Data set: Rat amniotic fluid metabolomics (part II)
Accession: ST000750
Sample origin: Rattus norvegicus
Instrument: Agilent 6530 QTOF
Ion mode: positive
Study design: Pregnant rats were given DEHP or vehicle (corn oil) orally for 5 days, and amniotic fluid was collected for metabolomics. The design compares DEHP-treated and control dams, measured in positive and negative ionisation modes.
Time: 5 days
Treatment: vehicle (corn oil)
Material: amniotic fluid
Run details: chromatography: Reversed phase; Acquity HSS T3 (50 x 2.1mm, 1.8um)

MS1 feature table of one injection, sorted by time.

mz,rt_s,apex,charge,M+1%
739.573,1457,9.2e3,1,51
378.273,1457,5.4e3,2,48
717.591,1457,5.1e3,1,56
367.336,1457,6.3e3,1,34
185.110,1457,5.2e3,-,-
365.318,1457,2.3e3,-,-
673.583,1458,2.2e3,-,-
832.573,1458,1.9e3,1,63
816.544,1459,3.8e3,2,54
779.539,1459,3.6e3,2,89
814.044,1459,2.1e3,-,-
389.739,1459,4.0e3,2,40
831.546,1459,2.4e3,-,-
741.536,1459,2.1e3,-,-
462.740,1460,5.1e3,-,-
420.748,1460,4.3e3,2,50
887.504,1460,3.0e3,-,-
836.526,1460,2.5e3,-,-
875.487,1460,2.3e3,-,-
777.030,1460,2.2e3,-,-
814.033,1460,2.0e3,-,-
776.547,1460,2.0e3,1,70
870.015,1460,1.9e3,-,-
810.529,1460,8.2e3,2,81
361.169,1460,7.6e3,1,26
419.749,1460,7.5e3,2,59
884.495,1460,7.2e3,1,66
475.741,1460,6.8e3,2,60
835.535,1460,4.4e3,2,93
874.503,1460,4.2e3,1,50
856.509,1460,3.9e3,1,76
412.759,1460,3.8e3,2,48
876.471,1460,3.0e3,-,-
820.529,1460,2.9e3,1,58
470.728,1460,2.7e3,2,68
343.195,1460,2.6e3,-,-
476.307,1460,2.2e3,-,-
591.264,1461,4.6e3,1,43
803.546,1461,2.8e3,2,49
934.502,1461,2.6e3,1,64
831.022,1461,1.9e3,1,74
562.682,1461,1.9e3,3,111
815.543,1461,1.9e3,-,-
742.536,1462,1.1e4,1,44
720.554,1462,7.4e3,1,51
577.285,1462,2.6e3,1,45
750.586,1462,1.1e4,1,47
789.542,1462,8.6e3,2,98
379.754,1462,5.5e3,-,-
824.036,1462,2.6e3,1,38
792.550,1463,9.2e3,2,97
854.564,1463,7.8e3,1,59
790.541,1463,5.8e3,-,-
798.530,1463,3.9e3,2,85
753.586,1463,2.9e3,-,-
731.604,1463,2.2e3,-,-
463.741,1463,4.9e3,1,24
828.587,1463,4.7e3,-,-
833.569,1463,3.4e3,-,-
850.503,1463,3.2e3,1,58
408.747,1463,2.7e3,2,63
400.760,1463,2.2e3,2,76
319.197,1463,2.1e3,-,-
834.522,1463,1.9e3,-,-
838.511,1464,9.4e3,1,51
842.523,1464,7.1e3,1,52
777.542,1464,6.7e3,2,88
860.498,1464,5.3e3,1,54
407.749,1464,5.1e3,2,58
422.288,1464,5.1e3,2,66
337.169,1464,4.6e3,-,-
850.514,1464,3.5e3,-,-
435.772,1464,3.3e3,2,54
786.537,1464,3.2e3,-,-
787.027,1464,2.6e3,2,103
852.471,1464,2.5e3,-,-
451.243,1464,2.0e3,-,-
806.059,1466,2.5e3,-,-
272.947,1467,2.8e3,-,-
788.525,1467,2.7e3,-,-
806.051,1467,2.3e3,-,-
385.758,1467,2.3e3,-,-
210.009,1467,2.0e3,-,-
290.934,1467,1.9e3,-,-
402.748,1467,6.3e3,2,53
766.539,1467,5.7e3,1,52
424.771,1467,4.7e3,-,-
365.757,1467,1.9e3,2,62
898.555,1468,5.1e3,1,57
888.527,1468,4.0e3,1,66
826.611,1468,3.9e3,-,-
892.532,1468,2.6e3,1,58
475.747,1468,2.2e3,-,-
128.982,1468,2.2e3,-,-
910.511,1468,2.2e3,1,55
304.943,1468,2.1e3,-,-
432.759,1468,2.0e3,-,-
127.980,1468,5.8e3,-,-
714.540,1468,4.0e3,1,43
504.346,1468,3.3e3,1,32
100.962,1468,2.7e3,-,-
692.561,1468,2.4e3,-,-
395.226,1468,2.3e3,-,-
488.749,1468,2.2e3,2,57
295.194,1468,2.1e3,-,-
170.992,1468,1.9e3,-,-
185.109,1469,5.1e3,-,-
392.763,1469,4.0e3,-,-
485.362,1470,2.6e3,1,33
768.554,1470,9.1e3,-,-
746.570,1470,6.0e3,1,50
445.368,1470,3.9e3,1,39
451.376,1470,2.4e3,-,-
178.949,1470,2.1e3,-,-
881.735,1471,5.3e3,1,66
167.065,1471,4.8e3,-,-
147.954,1471,4.5e3,-,-
854.715,1471,4.4e3,-,-
883.756,1471,1.9e3,-,-
786.556,1471,3.9e3,-,-
515.371,1471,3.9e3,1,39
128.977,1471,2.1e3,-,-
395.234,1472,2.0e3,-,-
497.399,1472,5.1e3,1,43
776.598,1472,2.1e3,-,-
309.211,1472,2.0e3,-,-
586.516,1473,2.9e3,1,49
821.576,1475,6.5e3,-,-
777.064,1475,4.6e3,2,94
812.558,1475,4.5e3,-,-
422.247,1475,4.4e3,2,61
822.567,1475,3.6e3,-,-
816.052,1475,2.5e3,-,-
803.561,1475,2.5e3,-,-
850.688,1475,2.4e3,-,-
842.558,1475,2.3e3,-,-
849.691,1475,2.3e3,-,-
759.041,1475,2.1e3,1,73
883.768,1475,2.0e3,1,71
750.571,1475,7.6e3,2,78
427.257,1475,6.6e3,2,49
879.738,1475,5.1e3,-,-
709.560,1475,5.1e3,1,50
874.553,1475,4.2e3,1,58
811.555,1475,4.2e3,-,-
789.063,1475,3.3e3,-,-
864.525,1475,3.3e3,1,59
414.775,1475,3.1e3,2,56
790.063,1475,2.8e3,-,-
710.071,1475,2.7e3,-,-
319.200,1475,2.7e3,-,-
901.723,1475,2.6e3,-,-
802.558,1475,2.4e3,-,-
785.046,1475,2.3e3,-,-
415.282,1475,2.0e3,-,-
738.561,1475,1.9e3,1,60
747.532,1476,1.0e4,-,-
718.575,1476,9.7e3,1,49
752.592,1476,8.2e3,-,-
747.040,1476,6.0e3,1,65
378.766,1476,4.8e3,2,54
769.557,1476,4.1e3,-,-
865.723,1476,2.9e3,1,73
762.495,1476,2.3e3,1,70
721.574,1476,2.2e3,-,-
779.569,1476,2.1e3,2,95
768.053,1476,2.0e3,-,-
343.198,1476,2.0e3,-,-
402.762,1476,1.1e4,2,53
799.678,1476,8.9e3,1,66
877.726,1476,8.4e3,1,61
927.742,1476,7.8e3,1,64
669.558,1476,6.1e3,1,51
360.325,1476,4.5e3,1,26
764.536,1476,3.0e3,-,-
867.738,1476,2.9e3,1,52
903.740,1476,2.5e3,1,61
394.753,1476,2.5e3,-,-
795.558,1476,2.4e3,-,-
803.570,1476,2.3e3,-,-
899.705,1476,2.1e3,1,81
905.755,1476,2.0e3,1,74
786.031,1477,4.1e3,1,40
834.596,1477,4.1e3,1,58
117.957,1477,2.0e3,-,-
477.397,1477,2.0e3,-,-
407.249,1477,5.1e3,-,-
773.536,1477,4.7e3,2,77
778.551,1477,2.9e3,2,73
436.776,1477,2.7e3,2,65
417.770,1477,2.7e3,2,64
802.588,1477,2.6e3,-,-
477.392,1477,2.2e3,-,-
799.042,1477,2.1e3,-,-
856.578,1478,5.8e3,1,67
793.588,1478,4.7e3,-,-
406.750,1479,8.2e3,-,-
415.772,1479,4.4e3,-,-
793.582,1479,4.7e3,-,-
910.499,1479,2.1e3,-,-
